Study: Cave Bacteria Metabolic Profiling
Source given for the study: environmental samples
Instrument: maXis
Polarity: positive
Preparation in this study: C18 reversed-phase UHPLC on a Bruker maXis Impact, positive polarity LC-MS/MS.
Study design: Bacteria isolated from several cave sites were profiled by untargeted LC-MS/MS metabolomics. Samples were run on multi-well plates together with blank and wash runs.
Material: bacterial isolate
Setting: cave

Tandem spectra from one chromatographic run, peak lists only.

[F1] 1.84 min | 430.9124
mz_array: [55.079,87.047,90.977,91.983,124.040,158.964,172.063,173.103,173.129,174.904,184.893,186.931,216.145,226.950,229.156,229.198,254.901,276.161,287.173,313.669,383.140,429.172]
intensity_array: [47,42,631,45,40,1000,43,40,51,41,79,50,50,439,57,42,44,42,50,43,62,57]

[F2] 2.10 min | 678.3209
mz_array: [110.070,147.076,185.094,235.086,244.129,245.077,245.133,266.125,304.104,322.115,323.118,332.145,333.148,357.213,389.195,407.205,408.209,417.188,418.189,435.199,436.219,678.321]
intensity_array: [120,228,198,542,1000,244,126,152,766,848,151,578,250,152,198,350,104,577,167,485,110,434]

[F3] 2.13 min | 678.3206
mz_array: [147.078,157.098,185.093,235.084,244.130,245.076,245.132,266.128,294.119,304.104,305.107,322.115,323.120,332.146,333.149,357.214,389.192,407.203,417.189,418.190,435.198,678.320]
intensity_array: [187,128,152,301,1000,141,94,91,74,530,92,680,116,499,115,89,189,336,483,123,479,423]

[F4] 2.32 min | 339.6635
mz_array: [110.071,120.081,130.053,134.069,165.078,180.078,189.075,190.062,193.071,207.087,217.073,218.056,227.104,235.083,236.088,245.016,259.081,269.061,271.075,294.119,304.103,322.114]
intensity_array: [332,110,121,103,184,216,145,350,150,97,194,180,107,1000,172,97,118,97,168,185,340,321]

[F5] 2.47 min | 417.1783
mz_array: [110.071,125.070,127.083,129.105,130.064,132.084,141.063,143.118,144.081,159.092,160.096,169.131,169.995,170.058,183.151,211.123,229.155,256.145,303.098,303.140,320.127,417.174]
intensity_array: [184,545,171,183,255,187,153,186,472,1000,158,208,162,196,329,208,677,527,777,173,184,203]

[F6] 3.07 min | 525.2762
mz_array: [86.099,110.074,130.053,147.080,183.153,226.123,227.108,244.134,245.137]
intensity_array: [42,68,77,373,33,35,128,1000,112]

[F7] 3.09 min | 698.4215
mz_array: [143.121,171.116,183.153,199.112,211.149,215.144,217.123,218.125,268.171,294.187,300.160,312.198,313.200,318.172,319.175,365.225,383.236,482.307,483.307,510.301,528.313,529.314]
intensity_array: [71,99,479,119,651,89,791,69,242,223,65,1000,213,447,74,69,165,280,72,87,620,151]

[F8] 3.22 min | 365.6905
mz_array: [91.057,110.073,116.074,120.084,129.104,130.069,136.078,146.065,147.115,156.080,167.087,169.137,177.110,188.076,205.099,221.136,222.132,230.062,244.136,244.170,245.133,255.146]
intensity_array: [377,1000,331,848,443,285,752,323,259,275,356,338,297,884,272,349,264,318,346,518,285,257]

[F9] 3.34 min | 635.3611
mz_array: [126.060,181.103,183.156,195.120,196.068,209.101,211.151,217.129,218.133,229.162,245.136,259.083,263.148,277.094,296.170,314.182,315.184,360.204,391.248,419.242,427.268]
intensity_array: [33,32,49,38,58,51,52,400,41,50,106,39,35,72,57,1000,183,70,47,49,50]

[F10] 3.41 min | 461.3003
mz_array: [98.063,110.075,120.085,126.059,157.102,169.138,178.138,183.156,195.120,197.134,206.136,211.151,215.144,223.162,229.162,230.165,245.136,251.156,263.147,264.149,360.202,361.206]
intensity_array: [57,317,69,113,79,327,105,117,53,156,49,76,64,229,411,51,55,150,1000,225,590,136]

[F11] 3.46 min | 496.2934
mz_array: [141.071,155.087,169.067,183.083,183.156,184.159,211.152,231.178,238.127,266.123,267.125,328.233,351.215,352.218,353.217,379.209]
intensity_array: [32,44,92,234,1000,128,78,31,151,926,149,57,883,163,33,74]

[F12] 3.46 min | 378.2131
mz_array: [86.100,115.055,115.091,125.076,139.091,150.061,157.066,166.094,167.088,168.090,173.134,175.077,183.156,184.114,195.083,201.130,203.073,212.110,229.163,239.147,300.129,309.155]
intensity_array: [432,303,186,245,127,126,544,132,1000,130,177,347,188,432,353,252,359,877,841,266,142,361]

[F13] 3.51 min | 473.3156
mz_array: [86.100,102.059,110.076,118.091,129.071,129.108,170.125,183.155,185.172,197.137,215.149,216.150,217.148,225.132,229.164,231.180,243.144,244.146]
intensity_array: [283,91,53,36,31,50,39,39,32,105,1000,112,30,39,52,249,732,104]

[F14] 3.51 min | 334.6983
mz_array: [86.100,88.044,96.084,110.078,120.085,125.077,139.093,141.108,156.109,167.089,183.119,183.157,184.115,195.085,201.132,202.136,212.112,225.111,229.166,239.149,263.151,309.156]
intensity_array: [277,83,125,110,185,261,120,315,498,653,152,138,351,263,1000,126,570,116,318,320,104,313]

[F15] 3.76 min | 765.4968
mz_array: [147.079,169.135,183.152,185.169,197.132,211.147,213.163,227.106,229.158,244.133,245.135,310.217,326.248,338.212,344.186,423.300,440.257,441.260,522.371,553.343,747.347,765.496]
intensity_array: [73,125,43,64,56,86,171,44,36,1000,119,108,72,45,41,74,216,46,81,49,35,74]

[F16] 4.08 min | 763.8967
mz_array: [130.049,136.075,147.076,155.081,183.149,211.144,217.133,227.102,229.153,230.113,235.143,244.129,245.130,263.137,326.207,337.223,360.190,365.217,395.191,538.357,609.336,656.321]
intensity_array: [52,63,185,61,70,46,101,68,81,88,56,1000,205,62,96,127,68,115,66,53,67,121]

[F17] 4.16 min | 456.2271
mz_array: [110.070,116.068,119.048,129.101,136.074,137.076,155.080,183.147,195.071,217.130,223.152,229.150,235.141,236.143,245.122,292.120,383.219,393.187,405.205,406.212,439.186,440.189]
intensity_array: [85,102,48,75,1000,156,74,37,55,43,39,139,188,37,50,156,45,101,119,39,178,42]

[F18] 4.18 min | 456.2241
mz_array: [84.079,86.094,110.069,116.067,120.077,129.101,130.064,130.082,136.073,137.075,155.078,183.146,188.065,195.070,217.128,229.149,235.139,236.140,292.119,325.159,405.199,439.183]
intensity_array: [55,71,123,80,69,67,52,54,1000,85,69,53,56,85,115,100,309,49,169,48,79,121]

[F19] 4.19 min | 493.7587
mz_array: [110.069,116.068,120.079,127.084,136.073,155.078,171.147,183.146,211.139,217.129,218.129,229.150,235.140,245.123,246.125,252.131,254.143,261.114,263.132,337.215,365.209,399.192]
intensity_array: [222,856,281,185,869,1000,251,991,185,773,218,407,472,444,179,443,183,188,360,530,294,280]

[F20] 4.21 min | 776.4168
mz_array: [169.132,197.127,209.090,230.112,245.111,246.114,296.193,298.175,331.157,342.177,355.157,395.261,397.241,427.263,455.259,472.285,496.307,583.316,584.319,626.343,707.401,725.411]
intensity_array: [74,153,65,232,1000,117,173,64,124,104,78,80,71,65,117,65,60,250,113,55,89,115]

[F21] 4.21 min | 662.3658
mz_array: [120.080,148.060,169.132,197.125,199.106,209.090,217.130,245.112,246.115,296.193,298.173,342.178,355.157,369.245,397.240,427.266,455.260,472.288,496.307,497.310,583.317,584.320]
intensity_array: [57,50,49,89,98,62,63,1000,128,74,207,132,50,51,197,45,109,47,189,56,176,63]

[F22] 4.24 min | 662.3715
mz_array: [86.096,120.080,197.128,199.108,209.092,217.133,227.104,229.154,230.115,244.128,245.114,246.116,298.175,342.180,355.158,358.212,369.248,397.244,455.263,496.312,583.322,584.326]
intensity_array: [56,96,76,110,69,81,57,57,65,136,1000,132,169,163,79,75,58,171,100,162,215,71]

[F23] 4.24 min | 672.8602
mz_array: [110.068,120.083,169.133,171.111,171.148,183.150,197.128,199.106,217.133,229.152,230.113,244.127,245.118,263.136,296.155,298.175,341.183,360.193,376.223,397.245,473.273,474.278]
intensity_array: [292,418,312,428,320,444,313,285,341,683,288,496,292,293,302,638,375,536,344,394,1000,302]

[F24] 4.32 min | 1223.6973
mz_array: [342.179,344.180,359.207,455.261,456.261,472.238,583.321,584.323,639.387,682.390,752.465,753.477,827.422,880.524,881.526,882.522,926.494,927.498,928.502,1025.562,1221.676,1223.695]
intensity_array: [333,179,136,191,116,174,618,206,188,184,298,128,173,698,394,114,987,553,170,177,123,1000]

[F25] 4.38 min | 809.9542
mz_array: [169.133,183.148,195.112,197.126,200.138,228.133,229.151,230.113,263.136,264.140,296.194,308.193,360.188,361.192,362.196,459.252,638.344]
intensity_array: [49,34,65,61,117,58,50,45,439,82,31,37,1000,241,31,41,68]

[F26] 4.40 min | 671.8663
mz_array: [120.080,169.132,170.136,197.127,198.130,199.106,199.145,227.100,229.118,229.152,230.111,244.129,296.194,297.199,341.176,344.177,367.267,395.261,396.261,455.258,475.240,583.315]
intensity_array: [60,843,103,1000,69,63,67,83,62,63,69,69,517,85,58,171,108,148,65,81,61,126]

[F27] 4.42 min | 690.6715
mz_array: [120.081,183.149,195.111,212.141,216.096,217.080,226.118,229.154,235.117,263.136,269.105,278.147,314.132,323.169,331.157,360.186,380.171,397.162,428.211,429.210,485.737,673.334]
intensity_array: [420,251,294,236,227,249,439,215,215,207,363,365,235,200,716,264,199,232,1000,197,282,205]

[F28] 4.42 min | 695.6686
mz_array: [110.071,120.080,183.149,195.112,200.139,212.138,215.138,216.096,226.117,229.152,235.118,245.112,269.107,278.147,296.160,314.134,323.168,331.159,388.666,395.229,428.211,583.319]
intensity_array: [180,463,158,418,328,273,200,170,425,165,193,748,202,336,372,208,253,475,162,170,1000,259]

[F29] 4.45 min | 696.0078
mz_array: [120.081,155.118,183.148,195.113,200.140,217.133,226.117,228.135,245.114,246.116,308.195,323.168,331.159,342.180,427.267,428.212,429.214,455.263,537.303,583.321,584.326,638.349]
intensity_array: [272,91,91,148,517,137,119,126,1000,188,102,85,154,245,138,324,111,160,96,288,97,168]

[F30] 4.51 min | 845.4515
mz_array: [169.134,173.125,197.124,200.133,209.091,215.136,226.115,229.154,230.108,244.126,245.110,246.114,255.109,283.102,340.158,427.261,453.239,454.235,583.316,638.341,653.351,843.391]
intensity_array: [91,212,110,83,144,97,125,173,170,93,949,114,109,85,136,93,354,99,131,121,91,1000]

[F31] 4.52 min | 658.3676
mz_array: [120.079,147.073,183.146,195.112,209.089,211.141,213.087,217.131,227.103,229.152,244.126,245.111,246.115,296.155,308.192,341.175,342.177,427.261,455.255,537.287,583.313,584.319]
intensity_array: [458,146,228,236,130,182,154,220,156,140,492,1000,160,143,148,348,348,177,197,135,224,229]

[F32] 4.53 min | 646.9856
mz_array: [110.069,120.080,195.112,212.137,226.117,229.150,235.114,266.121,278.146,296.158,315.148,323.164,331.156,363.172,395.222,419.713,428.208,429.207,526.255,567.283,616.822,628.283]
intensity_array: [395,384,374,339,639,330,255,525,352,294,293,328,693,439,260,261,1000,226,206,220,225,305]

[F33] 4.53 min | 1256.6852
mz_array: [245.111,246.112,340.158,342.178,373.167,453.242,455.259,486.261,583.315,584.314,585.335,625.365,635.341,636.324,653.352,654.355,827.418,828.421,829.429,926.491,1032.597,1033.607]
intensity_array: [1000,186,209,109,156,116,158,108,499,295,117,114,125,140,388,199,936,376,161,168,164,108]

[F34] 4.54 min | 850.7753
mz_array: [120.083,169.097,173.127,183.146,211.138,216.101,217.126,226.116,229.155,230.110,244.127,245.113,246.107,314.165,326.201,340.157,341.157,360.191,428.209,453.235,454.238,551.231]
intensity_array: [420,428,351,667,590,415,673,665,654,625,356,1000,415,410,724,862,526,364,362,553,455,439]

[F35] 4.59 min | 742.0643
mz_array: [141.102,155.082,155.118,183.114,183.150,195.113,200.141,200.176,201.139,211.142,227.102,228.135,229.154,230.113,308.198,342.177,344.183,428.214,633.664,666.024,666.355,666.687]
intensity_array: [87,141,245,249,312,117,1000,96,135,163,166,228,195,142,100,86,120,114,97,135,194,156]

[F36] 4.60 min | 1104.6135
mz_array: [200.141,227.103,228.134,245.114,325.186,344.182,345.185,429.205,454.223,583.324,818.958,819.957,926.505,927.503,948.479,949.502,990.549,991.048,991.548,991.727,992.049,1104.619]
intensity_array: [372,223,465,210,188,1000,279,164,167,307,199,143,182,184,188,145,696,720,368,150,150,304]

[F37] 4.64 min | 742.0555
mz_array: [86.097,98.059,120.080,129.102,155.117,183.111,183.147,197.124,200.139,201.143,211.143,217.125,226.119,228.135,229.150,256.123,326.204,344.176,367.230,628.341,666.024,666.348]
intensity_array: [480,159,371,291,350,280,608,276,1000,258,500,170,160,235,358,164,241,238,164,170,401,427]

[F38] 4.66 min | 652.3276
mz_array: [110.073,120.082,155.088,171.106,183.147,211.140,226.118,235.120,244.129,266.124,296.160,323.170,331.163,363.180,395.226,419.716,420.219,428.213,429.216,568.296,573.313,628.288]
intensity_array: [495,505,398,328,317,300,669,370,534,582,445,377,647,539,304,575,382,1000,377,299,391,362]

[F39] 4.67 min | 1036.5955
mz_array: [199.109,200.111,227.104,229.118,230.118,245.113,323.170,344.181,345.186,427.272,428.217,454.226,455.262,457.271,472.235,472.285,583.323,584.327,620.349,650.380,926.494,927.502]
intensity_array: [101,71,303,82,73,71,92,1000,224,78,229,76,147,88,73,104,333,92,82,78,165,160]

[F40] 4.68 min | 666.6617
mz_array: [110.073,115.085,120.081,147.079,167.119,183.150,195.114,201.120,230.112,235.118,244.129,245.128,278.152,326.174,341.182,342.183,363.180,367.232,380.166,395.225,455.213,479.236]
intensity_array: [151,167,290,190,169,162,160,141,217,214,980,171,224,158,1000,177,158,172,227,153,180,137]

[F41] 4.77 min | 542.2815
mz_array: [110.073,116.074,120.057,120.083,136.075,155.082,183.114,183.152,187.115,213.086,217.137,229.156,230.160,233.139,240.169,245.134,261.135,262.138,284.161,289.188,466.234,475.216]
intensity_array: [463,1000,573,711,771,446,391,838,697,807,580,613,508,792,401,387,410,482,444,356,360,382]

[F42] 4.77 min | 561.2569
mz_array: [136.075,141.105,157.094,199.069,199.119,209.106,217.127,226.156,227.105,229.159,230.114,331.156,350.155,391.679,394.194,409.198,430.187,441.219,525.257,525.767,547.759,561.253]
intensity_array: [479,291,282,268,259,318,302,436,332,311,289,271,259,280,614,268,343,396,455,509,259,1000]

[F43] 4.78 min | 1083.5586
mz_array: [155.078,230.114,245.125,283.110,326.206,337.223,341.178,365.156,430.240,577.289,577.316,586.331,594.318,609.347,610.338,761.394,772.406,785.396,839.426,1056.574,1080.571,1083.553]
intensity_array: [95,114,106,114,94,139,116,141,122,120,106,121,97,117,108,104,117,112,158,204,117,1000]

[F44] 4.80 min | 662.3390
mz_array: [110.072,120.081,147.078,166.064,195.114,199.108,227.107,244.131,245.134,269.110,278.152,296.164,323.170,341.183,342.183,363.180,367.227,377.222,397.168,485.244,623.812,645.338]
intensity_array: [157,227,263,115,146,141,117,1000,124,291,212,261,134,922,307,140,130,112,230,112,146,117]

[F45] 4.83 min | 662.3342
mz_array: [120.083,130.053,147.078,155.096,195.113,235.120,244.130,245.132,266.123,269.108,278.151,296.163,341.183,342.183,363.181,377.224,380.169,395.234,397.159,471.240,485.243,485.741]
intensity_array: [191,111,146,97,111,203,797,188,100,161,289,189,1000,162,213,118,187,159,122,100,126,129]

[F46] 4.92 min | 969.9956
mz_array: [86.097,120.083,199.108,211.145,230.113,266.132,323.169,341.186,344.172,386.059,428.215,429.220,558.281,628.282,687.961,718.273,721.184,749.406,787.497,838.441,966.434,969.990]
intensity_array: [177,201,164,197,171,186,177,216,153,158,1000,196,205,194,151,153,158,160,156,155,166,231]

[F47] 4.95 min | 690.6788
mz_array: [120.082,195.114,212.142,226.119,234.111,235.120,266.126,269.107,278.152,296.162,314.136,323.172,331.163,363.176,380.172,380.676,397.166,428.214,429.217,485.241,526.272,673.349]
intensity_array: [336,271,232,393,232,214,177,344,193,276,183,302,408,228,251,178,328,1000,199,230,187,174]

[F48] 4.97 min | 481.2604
mz_array: [93.046,110.073,120.081,129.104,139.097,140.145,150.069,157.106,159.092,209.089,232.249,234.189,249.137,266.149,271.109,288.106,343.211,361.792,398.733,416.223,447.281,481.262]
intensity_array: [82,217,132,105,80,113,94,113,171,138,80,102,83,81,101,95,110,94,83,87,106,1000]

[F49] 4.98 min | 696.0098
mz_array: [110.072,120.081,181.100,183.150,195.114,217.084,226.119,244.127,245.128,278.154,296.160,323.171,331.162,367.235,388.170,388.670,395.229,428.214,429.217,479.738,526.273,542.258]
intensity_array: [439,608,231,196,301,216,592,222,271,310,301,278,509,263,468,297,295,1000,402,237,197,203]

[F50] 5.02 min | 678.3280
mz_array: [101.073,102.053,110.072,120.081,147.079,159.113,171.083,183.150,195.114,211.144,229.154,297.168,314.172,323.173,325.130,326.134,326.211,353.125,363.173,430.229,450.177,628.301]
intensity_array: [125,105,104,162,111,110,103,655,135,202,117,104,113,112,1000,177,119,511,177,113,115,169]

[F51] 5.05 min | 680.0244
mz_array: [110.071,129.105,155.093,167.115,181.098,183.150,211.145,244.132,278.152,323.176,325.131,326.204,353.126,405.730,406.216,419.720,468.752,526.275,527.288,573.316,616.832,668.356]
intensity_array: [575,575,336,274,367,457,494,383,347,376,1000,256,483,319,267,345,301,356,256,283,399,263]

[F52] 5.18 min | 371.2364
mz_array: [86.103,96.077,110.080,129.071,154.065,178.060,187.134,195.089,201.107,220.107,233.190,249.120,258.059,266.128,274.135,303.115,305.039,318.125,318.131,319.092,329.199,371.237]
intensity_array: [101,81,147,120,83,126,82,78,114,80,119,94,78,198,84,86,79,85,99,109,95,1000]

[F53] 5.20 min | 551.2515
mz_array: [102.061,110.068,119.064,147.078,175.116,184.094,185.066,201.120,213.062,227.106,244.125,245.128,280.140,281.145,299.171,308.136,309.137,337.215,406.178,444.216,477.191,507.556]
intensity_array: [59,98,50,105,53,50,68,75,124,55,279,59,1000,145,62,326,102,71,53,53,52,51]

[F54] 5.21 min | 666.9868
mz_array: [101.091,120.078,195.112,199.104,207.119,217.111,221.098,229.161,244.126,245.126,278.144,285.104,296.154,341.176,342.182,363.169,377.219,395.222,413.148,479.226,631.794,632.298]
intensity_array: [268,393,235,241,231,235,289,214,794,258,380,254,235,1000,418,316,241,335,266,247,283,224]

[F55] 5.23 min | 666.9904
mz_array: [86.095,110.070,120.081,147.076,167.117,181.100,183.143,226.160,227.098,235.120,244.127,268.159,278.148,333.141,341.180,342.180,343.165,391.164,395.218,436.705,599.291,647.271]
intensity_array: [171,184,180,158,214,129,207,136,194,139,1000,325,182,141,624,224,182,129,136,237,174,177]

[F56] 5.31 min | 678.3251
mz_array: [110.072,116.071,120.082,183.150,184.154,198.122,211.144,212.149,229.156,240.040,258.053,266.128,325.130,326.133,326.208,327.211,353.123,354.128,363.179,450.176,527.280,608.818]
intensity_array: [60,248,75,705,70,62,825,155,73,155,297,65,1000,181,340,71,602,150,63,167,101,59]

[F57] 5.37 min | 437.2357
mz_array: [84.048,126.095,130.063,132.088,165.066,183.076,185.104,190.038,201.166,211.136,225.047,244.761,271.083,284.127,300.853,335.274,346.978,358.111,365.159,373.170,375.828,437.236]
intensity_array: [137,127,201,139,176,123,123,123,127,132,121,136,143,141,125,137,139,206,123,127,130,1000]

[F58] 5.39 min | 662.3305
mz_array: [104.052,120.081,130.050,147.078,181.096,207.130,235.119,244.131,245.131,252.081,259.138,266.120,269.107,278.151,297.161,325.155,341.184,363.175,395.226,485.240,573.307,632.803]
intensity_array: [158,293,172,226,181,244,404,958,236,158,161,164,382,303,163,195,1000,273,223,174,248,181]

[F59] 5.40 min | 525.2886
mz_array: [102.058,110.071,116.068,127.090,140.072,159.076,172.105,181.095,183.147,246.942,264.037,268.132,282.188,293.056,294.126,299.176,311.096,329.999,346.692,383.197,395.228,525.290]
intensity_array: [81,155,137,121,84,86,172,92,98,89,92,82,79,81,86,99,81,102,89,81,109,1000]

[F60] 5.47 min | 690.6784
mz_array: [104.050,110.072,115.090,120.080,126.055,199.108,216.092,226.121,235.122,269.107,278.151,294.122,296.164,323.173,331.163,391.172,395.237,428.214,485.239,533.765,673.330,682.330]
intensity_array: [260,255,345,1000,296,253,379,508,278,381,253,253,309,502,436,255,333,706,420,327,526,348]

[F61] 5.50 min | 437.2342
mz_array: [84.048,110.073,116.075,131.085,135.031,152.157,155.081,165.042,166.058,167.096,168.113,169.109,183.146,222.160,232.121,236.102,272.059,295.153,315.065,322.169,432.193,437.236]
intensity_array: [97,114,110,105,89,98,115,110,92,103,105,94,88,94,92,92,90,89,93,90,94,1000]

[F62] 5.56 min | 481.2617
mz_array: [110.077,128.051,128.110,129.101,140.067,155.098,158.082,167.082,192.215,201.039,224.204,240.149,243.183,263.885,268.115,305.115,346.030,403.067,409.289,424.152,461.311,481.265]
intensity_array: [103,89,102,175,175,109,89,123,101,102,94,88,110,106,107,103,95,97,91,89,93,1000]

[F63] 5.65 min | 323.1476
mz_array: [83.065,83.956,97.995,120.051,120.079,129.025,144.996,154.067,155.045,158.035,166.135,169.043,191.026,193.004,195.089,202.168,245.115,251.123,277.208,296.675,321.210,323.147]
intensity_array: [112,89,96,101,136,112,89,90,120,90,98,91,93,91,160,111,90,184,106,98,111,1000]
